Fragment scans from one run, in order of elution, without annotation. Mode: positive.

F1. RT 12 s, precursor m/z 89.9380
**TOP, 50-100%** 55.9352
**HIGH, 20-50%** 72.9325
**MID, 5-20%** 69.9340
**LOW, 0-5%** 56.3327

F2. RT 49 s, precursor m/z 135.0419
**TOP, 50-100%** 55.9335
**MID, 5-20%** 50.0131	51.0219	51.9399	53.9375	65.9389
**LOW, 0-5%** 52.0273	52.9465	56.9360	60.9870	74.0118	77.0368	81.9418	89.0361

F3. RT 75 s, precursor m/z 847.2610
**TOP, 50-100%** 229.0339	253.0305	271.0420	417.0745
**HIGH, 20-50%** 159.0380
**MID, 5-20%** 106.9997	169.0169	185.0122	187.0246	230.0363	237.0419	254.0100	255.0460	272.0396	272.0537	281.0261	373.0963	389.0908	400.0516	401.0494	418.0830	435.0842

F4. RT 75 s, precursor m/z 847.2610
**TOP, 50-100%** 159.0338	229.0353	253.0319	271.0376	417.0698
**HIGH, 20-50%** 230.0383	255.0479	272.0418	281.0219	435.0757
**MID, 5-20%** 160.0398	185.0149	187.0283	212.0013	237.0399	254.0097	254.0281	374.0825	399.0617	400.0516	418.0676	419.0775

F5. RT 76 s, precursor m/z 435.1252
**TOP, 50-100%** 103.0448	181.8755	194.8623	213.0328	264.0482
**HIGH, 20-50%** 159.0455	171.0096	185.0097	187.9684	214.0373
**LOW, 0-5%** 181.9117

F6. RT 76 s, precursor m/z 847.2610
**TOP, 50-100%** 159.0366	229.0384	253.0374	271.0461	417.0791
**HIGH, 20-50%** 254.0352	255.0464	400.0492	418.0830
**MID, 5-20%** 158.0268	169.0164	185.0140	186.0125	187.0281	227.0540	355.0845	372.0690	389.0974	399.0670	401.0556	435.0827	694.2642

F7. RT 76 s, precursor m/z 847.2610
**TOP, 50-100%** 229.0320	253.0290	271.0362	417.0676
**HIGH, 20-50%** 159.0339	230.0319	255.0420	272.0375	281.0212	400.0446	418.0682	435.0846
**MID, 5-20%** 160.0365	185.0093	208.0379	238.0412	254.0328	356.0630	389.0780	390.0874	399.0508	436.0918

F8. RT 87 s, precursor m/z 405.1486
**TOP, 50-100%** 91.0430
**HIGH, 20-50%** 55.0472	56.0514	65.0315	69.0258	70.0570	77.0298	93.0570	97.0570	107.0769	115.0404	123.0282	131.0682	146.0886	157.0655	157.0784	165.0720	170.0762	190.0670
**MID, 5-20%** 119.0001	127.0366	153.0518

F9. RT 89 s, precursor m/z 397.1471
**TOP, 50-100%** 147.0387
**HIGH, 20-50%** 77.0298	92.0393	120.0310	148.0215	148.0430
**MID, 5-20%** 55.0130	65.0310	104.0381	117.0349	119.0504	128.0355	129.0314	130.0153	130.0485	132.0276	142.0477	144.0629	161.0517	169.0547	173.0477	187.0638

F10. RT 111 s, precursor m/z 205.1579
**TOP, 50-100%** 77.0070
**HIGH, 20-50%** 55.0305	91.0179	127.0036	128.0079
**MID, 5-20%** 51.0016	53.0172	65.0100	69.9567	78.0133	79.0218	80.0263	88.9980	93.0220	102.0040	103.0099	104.0128	108.9655	115.0083	117.0231	141.0073	143.0186

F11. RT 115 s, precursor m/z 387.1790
**TOP, 50-100%** 105.0589
**HIGH, 20-50%** 77.0300	79.0453
**MID, 5-20%** 80.0483	91.0450	103.0428	106.0617
**LOW, 0-5%** 65.0313	78.0334	93.0594

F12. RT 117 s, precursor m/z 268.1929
**TOP, 50-100%** 91.0429	167.0556	168.0606
**HIGH, 20-50%** 51.0154	65.0343	77.0292	80.0406	104.0381	118.0505	128.0485	166.0443
**MID, 5-20%** 66.0395	79.0448	90.0338	106.0509	117.0429	119.0527	129.0556	139.0366	169.0661	182.0739	183.0712

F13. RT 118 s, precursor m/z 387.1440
**TOP, 50-100%** 105.0572
**HIGH, 20-50%** 77.0307	79.0451
**MID, 5-20%** 52.0223	53.0312	55.0466	91.0442	103.0416	115.0394	123.0302	127.0400	141.0494
**LOW, 0-5%** 51.0163	69.0274	83.0418	104.0460	106.0651	119.0694	135.0634	142.0606	147.0586	159.0544

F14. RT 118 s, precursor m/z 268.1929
**TOP, 50-100%** 77.0276	91.0424	118.0536	167.0539	168.0610
**HIGH, 20-50%** 65.0317	66.0373	80.0397	81.0463	107.0434	117.0415	128.0435	139.0376	154.0476	169.0659	170.0676
**MID, 5-20%** 79.0440	115.0384	127.0357	130.0492	182.0629	183.0714

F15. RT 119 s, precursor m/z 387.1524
**TOP, 50-100%** 77.0294	79.0447	105.0579
**HIGH, 20-50%** 103.0417
**MID, 5-20%** 80.0475	91.0421	106.0592	107.0316
**LOW, 0-5%** 57.0263	65.0317	67.0482	69.0253	78.0339	81.0245	85.0214	119.0302	132.0729	145.0387

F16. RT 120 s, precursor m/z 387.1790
**TOP, 50-100%** 77.0297	105.0580
**HIGH, 20-50%** 79.0452
**MID, 5-20%** 91.0428	103.0428	106.0605
**LOW, 0-5%** 51.0174	65.0315	78.0325	93.0596

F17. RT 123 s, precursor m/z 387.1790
**TOP, 50-100%** 77.0298	105.0582
**HIGH, 20-50%** 79.0450	103.0419
**MID, 5-20%** 91.0424	106.0598
**LOW, 0-5%** 65.0319	78.0310	80.0489	104.0472

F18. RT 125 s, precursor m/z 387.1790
**TOP, 50-100%** 105.0589
**HIGH, 20-50%** 77.0300	79.0452
**MID, 5-20%** 103.0436
**LOW, 0-5%** 78.0310	91.0450	104.0480	106.0615

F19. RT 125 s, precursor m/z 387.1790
**TOP, 50-100%** 105.0584
**HIGH, 20-50%** 77.0298	79.0452
**MID, 5-20%** 91.0434	103.0422	106.0616
**LOW, 0-5%** 51.0175	78.0326	80.0473

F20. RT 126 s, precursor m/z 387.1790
**TOP, 50-100%** 105.0584
**HIGH, 20-50%** 77.0301	79.0456
**MID, 5-20%** 103.0437	106.0614
**LOW, 0-5%** 51.0175	78.0343	91.0442	104.0454

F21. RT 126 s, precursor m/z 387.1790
**TOP, 50-100%** 105.0586
**HIGH, 20-50%** 77.0303	79.0460
**MID, 5-20%** 91.0447	103.0424	106.0600
**LOW, 0-5%** 51.0166	80.0487

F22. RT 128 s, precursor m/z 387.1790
**TOP, 50-100%** 105.0584
**HIGH, 20-50%** 77.0295	79.0450	103.0418
**LOW, 0-5%** 65.0308	78.0341	80.0483	91.0437	106.0616

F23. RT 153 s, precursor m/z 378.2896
**TOP, 50-100%** 167.0724	168.0785
**HIGH, 20-50%** 55.0538	93.0568	107.0593	184.0980
**MID, 5-20%** 108.0691	119.0607	166.0637	169.0823	183.0899	185.1013	195.0904
**LOW, 0-5%** 57.0701	77.0370	80.0469	81.0564	92.0486	104.0576	118.0543	130.0695	134.0701

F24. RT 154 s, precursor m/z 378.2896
**TOP, 50-100%** 167.1012
**HIGH, 20-50%** 55.0626	93.0727	107.0789	168.1090	184.1313	195.1237
**MID, 5-20%** 56.0655	65.0487	77.0497	80.0603	108.0862	117.0628	119.0797	156.1059	169.1123	183.1215	185.1393
**LOW, 0-5%** 91.0714	92.0647	94.0788	144.1005

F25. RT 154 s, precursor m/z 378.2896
**TOP, 50-100%** 167.1025	184.1299
**HIGH, 20-50%** 55.0621	93.0728	168.1076
**MID, 5-20%** 65.0498	66.0553	83.0987	90.0577	92.0654	107.0789	108.0818	119.0772	166.0937	169.1131	183.1214	185.1306	195.1212	219.8548
**LOW, 0-5%** 129.0950	193.1060	196.1315

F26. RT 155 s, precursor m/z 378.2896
**TOP, 50-100%** 167.0998	184.1284
**HIGH, 20-50%** 55.0628	93.0722	107.0779	168.1066	195.1217
**MID, 5-20%** 65.0492	81.0688	92.0643	103.0679	117.0651	119.0817	120.0808	135.1125	169.1133	183.1183	185.1352	196.1294	210.1332
**LOW, 0-5%** 79.0668	118.0714

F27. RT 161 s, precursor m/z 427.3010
**TOP, 50-100%** 57.0715	92.0465	156.0904
**HIGH, 20-50%** 57.0352	95.0496	167.0693	205.0859	225.1233	269.0717
**MID, 5-20%** 55.0547	106.0658	118.0627	132.0763	144.0829	157.0925	181.0639	181.0929	198.1241	199.1285	258.0141	287.1351	327.1644

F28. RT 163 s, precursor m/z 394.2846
**TOP, 50-100%** 55.0486	93.0476	107.0490	183.0707	184.0791
**HIGH, 20-50%** 92.0391	106.0416	120.0657	134.0332
**MID, 5-20%** 65.0314	77.0318	80.0410	94.0510	108.0558	133.0268	143.0547	166.0478	167.0535	168.0609	169.0670	181.0555	185.0816

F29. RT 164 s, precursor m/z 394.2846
**TOP, 50-100%** 93.0461	107.0473	183.0706	184.0797
**HIGH, 20-50%** 55.0481	57.0646	65.0292	92.0376	120.0646	134.0314	167.0504	168.0570
**MID, 5-20%** 66.0391	80.0411	106.0144	118.0378	133.0223	135.0743	156.0564	169.0659	181.0538	182.0629

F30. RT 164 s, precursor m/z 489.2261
**TOP, 50-100%** 105.0581
**HIGH, 20-50%** 79.0454
**MID, 5-20%** 77.0292	91.0447	106.0625
**LOW, 0-5%** 81.0244	103.0412	119.0328

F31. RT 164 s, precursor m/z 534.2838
**TOP, 50-100%** 105.0566
**MID, 5-20%** 55.0490	69.0245	77.0285	79.0432	83.0379	85.0206	91.0419	93.0571	106.0626	119.0309	121.0479	147.0625
**LOW, 0-5%** 65.0313	94.0581	131.0691	144.0381	149.0694	211.0591	315.1136	349.0831	438.4823

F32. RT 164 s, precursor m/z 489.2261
**TOP, 50-100%** 105.0691
**MID, 5-20%** 77.0371	79.0532	91.0522	103.0523	106.0714	119.0471
**LOW, 0-5%** 78.0401	93.0694

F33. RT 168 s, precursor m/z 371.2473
**TOP, 50-100%** 339.1849
**HIGH, 20-50%** 184.1100	340.1867
**MID, 5-20%** 157.0871	158.0939	182.0950	198.1262	325.1650
**LOW, 0-5%** 168.0786	181.0847	183.1009	185.1131	196.1089	326.1690	341.1947	355.2125

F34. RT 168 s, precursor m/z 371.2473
**TOP, 50-100%** 339.1848
**HIGH, 20-50%** 340.1871
**MID, 5-20%** 157.0869	158.0944	182.0958	184.1108	325.1685
**LOW, 0-5%** 143.0733	156.0780	171.1008	183.0981	198.1242	326.1703	341.1936

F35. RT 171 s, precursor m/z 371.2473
**TOP, 50-100%** 339.1829
**HIGH, 20-50%** 157.0872	340.1873
**MID, 5-20%** 88.0489	158.0915	159.0983	182.0930	183.0964	184.1104	198.1245	325.1650
**LOW, 0-5%** 55.0166	55.0569	79.0501	142.0710	168.0835	169.0719	231.0824	283.1307	299.1469	326.1650	341.1922

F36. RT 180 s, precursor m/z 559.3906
**TOP, 50-100%** 198.1269	371.2463	514.3147
**HIGH, 20-50%** 158.0939	174.1256	184.1096	199.1311	214.1584	341.1968	355.2135	356.2185	357.2272	372.2496	498.2881	515.3199	528.3276
**MID, 5-20%** 170.0954	315.1791	316.1852	484.2648	499.3054	500.2987

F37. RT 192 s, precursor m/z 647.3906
**TOP, 50-100%** 147.1821	170.1648	235.1479
**HIGH, 20-50%** 78.0816	121.1496	148.1836	159.0857	166.1300	212.2160	292.2429
**MID, 5-20%** 91.0916	105.1104	106.1230	107.9046	129.1258	141.0656	158.1585	161.1465	214.2171	236.1626	237.2019	291.2372

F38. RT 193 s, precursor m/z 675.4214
**TOP, 50-100%** 69.0357	95.0103	107.0805	135.0796	174.1295
**HIGH, 20-50%** 72.0836	87.0415	119.0854	129.0491	222.1078	285.1167
**MID, 5-20%** 70.0613	133.0946	197.1035	237.1057	305.1984	414.0042	675.4125
**LOW, 0-5%** 427.2437

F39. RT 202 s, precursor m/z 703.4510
**TOP, 50-100%** 125.0191	135.0788	226.1413
**HIGH, 20-50%** 71.0817	83.0465	87.0465	93.0261	104.0573	108.0870	119.0829	143.0842	162.0907	177.0490	251.0523	298.3097	334.1441	354.3223	383.1302	409.2092	410.1126	673.4202	686.4702

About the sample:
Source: Antarctic bacteria
Mass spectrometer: Agilent QTOF
Medium: ES
Title: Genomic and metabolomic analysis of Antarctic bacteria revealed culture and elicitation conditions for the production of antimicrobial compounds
